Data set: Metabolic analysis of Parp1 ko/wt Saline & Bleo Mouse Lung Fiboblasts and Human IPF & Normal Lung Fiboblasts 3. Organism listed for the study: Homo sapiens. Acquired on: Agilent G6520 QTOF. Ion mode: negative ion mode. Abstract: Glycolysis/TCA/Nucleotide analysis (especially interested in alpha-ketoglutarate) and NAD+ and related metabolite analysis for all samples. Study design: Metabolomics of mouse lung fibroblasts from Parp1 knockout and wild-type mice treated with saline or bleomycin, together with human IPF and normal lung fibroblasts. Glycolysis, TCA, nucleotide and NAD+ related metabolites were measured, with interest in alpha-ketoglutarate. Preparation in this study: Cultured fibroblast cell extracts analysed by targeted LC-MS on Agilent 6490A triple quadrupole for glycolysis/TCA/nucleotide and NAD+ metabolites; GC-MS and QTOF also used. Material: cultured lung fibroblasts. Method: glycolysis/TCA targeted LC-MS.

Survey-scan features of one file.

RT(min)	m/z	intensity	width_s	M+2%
0.40	241.216	1.2e3	20	-
0.49	256.236	2.4e3	118	-
0.60	193.055	1.4e3	8	-
0.62	241.217	1.5e3	30	-
0.72	210.931	1.8e3	80	-
0.87	171.138	1.5e3	40	-
0.95	281.245	1.5e3	5	-
0.97	248.042	1.2e3	40	-
0.97	263.053	1.2e3	78	-
1.08	235.179	1.2e3	16	-
1.25	121.032	1.3e3	43	-
1.26	253.217	1.2e3	34	-
1.40	241.216	1.3e3	42	-
1.48	248.043	1.2e3	32	-
1.50	171.138	1.5e3	23	-
1.53	227.203	1.5e3	10	-
1.58	208.072	1.2e3	34	-
1.61	116.971	1.2e3	81	-
1.65	285.100	2.5e3	95	-
1.66	409.309	1.5e3	6	-
1.69	393.276	1.6e3	7	-
1.76	345.088	1.5e3	12	-
1.79	210.931	2.3e3	21	-
1.81	325.016	1.4e3	10	-
1.83	274.050	1.5e3	17	-
1.84	249.034	4.9e3	75	-
1.84	193.054	2.0e3	41	-
1.84	232.924	2.0e3	22	-
1.84	1062.018	1.6e3	23	-
1.86	281.246	1.3e3	14	-
2.04	223.026	2.9e3	10	-
2.06	154.946	2.3e3	63	-
2.06	427.361	1.6e3	30	-
2.08	599.527	2.4e3	31	47
2.08	404.307	1.9e3	27	-
2.09	421.154	2.0e3	30	-
2.09	703.563	1.7e3	31	-
2.09	403.316	1.3e3	26	-
2.11	627.558	1.3e3	30	-
2.13	417.320	5.5e3	33	-
2.14	366.336	1.7e3	20	-
2.14	571.494	1.5e3	28	-
2.16	402.313	4.2e3	32	-
2.16	242.176	2.4e3	28	-
2.18	336.326	6.0e3	21	-
2.18	426.357	5.3e3	29	-
2.18	59.014	4.1e3	49	-
2.18	393.276	2.9e3	41	-
2.19	284.266	1.8e3	34	-
2.19	461.346	1.5e3	36	-
2.29	261.058	1.6e3	10	-
2.31	366.339	1.3e3	6	-
2.34	224.029	1.4e3	14	-
2.36	205.159	1.5e3	25	-
2.37	239.059	8.9e3	13	-
2.37	165.040	7.3e3	12	12
2.37	297.046	2.4e3	10	-
2.37	121.033	1.4e3	29	-
2.37	351.230	1.2e3	30	-
2.37	241.058	1.2e3	18	-
2.39	223.027	6.5e3	20	-
2.39	313.077	6.3e3	14	-
2.39	240.059	2.1e3	15	-
2.39	314.077	1.9e3	15	-
2.39	149.009	1.6e3	11	-
2.39	91.022	1.2e3	15	-
2.41	221.153	2.6e3	9	-
2.42	116.971	1.5e3	42	-
2.44	395.273	1.2e3	11	-
2.46	257.131	1.5e3	8	-
2.46	424.787	1.2e3	11	-
2.47	119.036	2.2e5	22	-
2.47	996.010	1.5e5	62	-
2.47	957.969	1.2e5	19	-
2.47	966.995	2.2e4	81	5
2.47	727.992	1.5e4	19	-
2.47	940.000	1.4e4	14	-
2.47	998.015	6.1e3	40	-
2.47	581.957	4.1e3	15	-
2.47	959.972	3.1e3	29	-
2.47	755.985	3.1e3	15	-
2.47	856.980	2.0e3	16	-
2.47	693.973	1.7e3	21	-
2.47	388.830	1.5e3	10	-
2.47	897.020	1.2e3	17	-
2.49	261.059	3.4e3	14	-
2.49	249.036	2.7e3	15	-
2.49	437.300	2.7e3	10	-
2.49	715.973	2.5e3	14	-
2.49	150.933	1.6e3	17	-
2.49	796.024	1.4e3	20	-
2.49	390.829	1.3e3	6	-
2.49	1007.991	1.3e3	26	-
2.49	884.006	1.2e3	8	-
2.52	393.095	4.1e3	7	41
2.52	593.978	1.2e3	18	-
2.54	955.972	3.8e5	19	-
2.54	997.013	3.0e4	81	-
2.54	958.971	2.3e4	19	-
2.54	982.995	1.3e4	62	-
2.54	855.977	1.1e4	15	-
2.54	896.015	5.0e3	31	-
2.54	827.985	4.1e3	32	-
2.54	857.974	3.8e3	15	-
2.54	941.003	2.8e3	15	-
2.54	1005.970	2.1e3	44	-
2.54	271.160	1.4e3	10	-
2.54	357.929	1.3e3	16	-
2.54	978.978	1.2e3	58	-
2.56	409.310	5.6e4	7	6
2.56	211.133	5.9e3	7	-
2.56	369.243	3.5e3	8	-
2.56	223.025	1.9e3	6	-
2.56	357.120	1.3e3	12	-
2.56	143.106	1.2e3	12	-
2.56	426.353	1.2e3	6	-
2.57	233.154	4.4e3	7	-
2.57	235.181	2.6e3	9	-
2.57	121.035	1.2e3	12	-
2.59	134.894	2.4e3	36	-
2.59	171.135	1.3e3	14	-
2.64	409.092	1.9e3	16	-
2.66	154.944	1.2e3	5	-
2.79	258.920	1.8e3	60	-
2.82	287.054	1.9e3	25	-
2.82	284.267	1.3e3	46	-
2.84	255.088	1.2e3	32	-
2.86	281.247	1.6e3	42	-
2.86	154.946	1.5e3	164	-
2.90	413.104	1.8e3	24	-
2.92	375.129	1.7e3	27	-
2.95	411.105	4.9e3	27	-
2.99	217.003	3.0e3	72	-
3.07	249.032	3.1e3	40	-
3.30	421.225	3.6e4	12	8
3.37	101.024	1.2e3	15	-
3.48	427.122	1.7e3	10	-
3.53	250.144	1.9e3	13	-
3.57	143.107	1.4e3	70	-
3.67	248.043	2.6e3	62	-
3.72	249.031	3.5e3	50	-
3.75	339.325	1.4e3	18	-
3.75	311.167	1.3e3	18	-
3.85	248.971	1.5e4	99	-
3.87	246.046	4.1e3	75	-
3.90	249.030	3.1e3	22	-
3.92	245.042	4.4e4	79	-
3.93	311.294	3.0e3	15	-
3.95	209.066	7.8e3	76	-
3.95	427.125	3.7e3	47	-
3.95	101.023	1.9e3	71	-
3.97	247.040	2.0e4	128	-
3.98	134.046	6.1e3	31	-
3.98	89.024	1.5e3	55	-
4.03	285.100	2.8e3	449	-
4.05	208.071	1.3e3	51	-
4.13	283.264	3.7e5	17	2
4.13	277.144	1.5e3	15	-
4.13	807.988	1.5e3	169	-
4.18	379.251	5.9e3	17	11
4.20	429.123	1.7e3	66	-
4.20	428.129	1.2e3	24	-
4.23	313.039	2.6e3	75	-
4.23	241.217	1.5e3	105	-
4.25	121.031	1.2e3	11	-
4.28	269.247	3.5e3	18	-
4.30	281.247	1.9e3	73	-
4.31	248.042	2.0e3	34	-
4.40	255.232	7.3e4	20	3
4.46	242.075	2.9e3	23	-
4.48	351.220	1.5e3	18	-
4.50	121.031	1.3e3	32	-
4.55	241.072	1.7e4	22	-
4.55	235.179	1.3e3	26	-
4.63	241.215	3.4e3	23	-
4.64	193.053	2.0e3	49	-
4.64	297.244	1.4e3	26	-
4.68	176.044	1.7e3	428	-
4.74	581.954	1.5e3	14	-
4.78	227.200	3.3e3	19	-
4.93	241.219	1.4e3	9	-
5.13	193.054	1.7e3	30	-
5.19	330.916	1.2e3	31	-
5.21	199.170	2.0e3	28	-
5.21	193.052	1.8e3	26	-
5.37	248.042	1.7e3	76	-
5.41	241.214	1.2e3	14	-
5.59	193.054	1.6e3	16	-
5.79	193.052	1.8e3	17	-
5.81	241.217	1.4e3	54	-
5.92	1005.970	1.6e3	215	-
5.92	1042.041	1.4e3	123	-
5.95	138.018	1.3e3	27	-
5.97	983.991	2.0e3	12	-
6.09	263.052	1.4e3	134	-
6.22	284.265	1.3e3	14	-
6.24	121.031	1.3e3	71	-
6.24	115.078	1.2e3	10	-
6.29	728.994	1.7e3	358	-
6.34	258.921	1.8e3	8	-
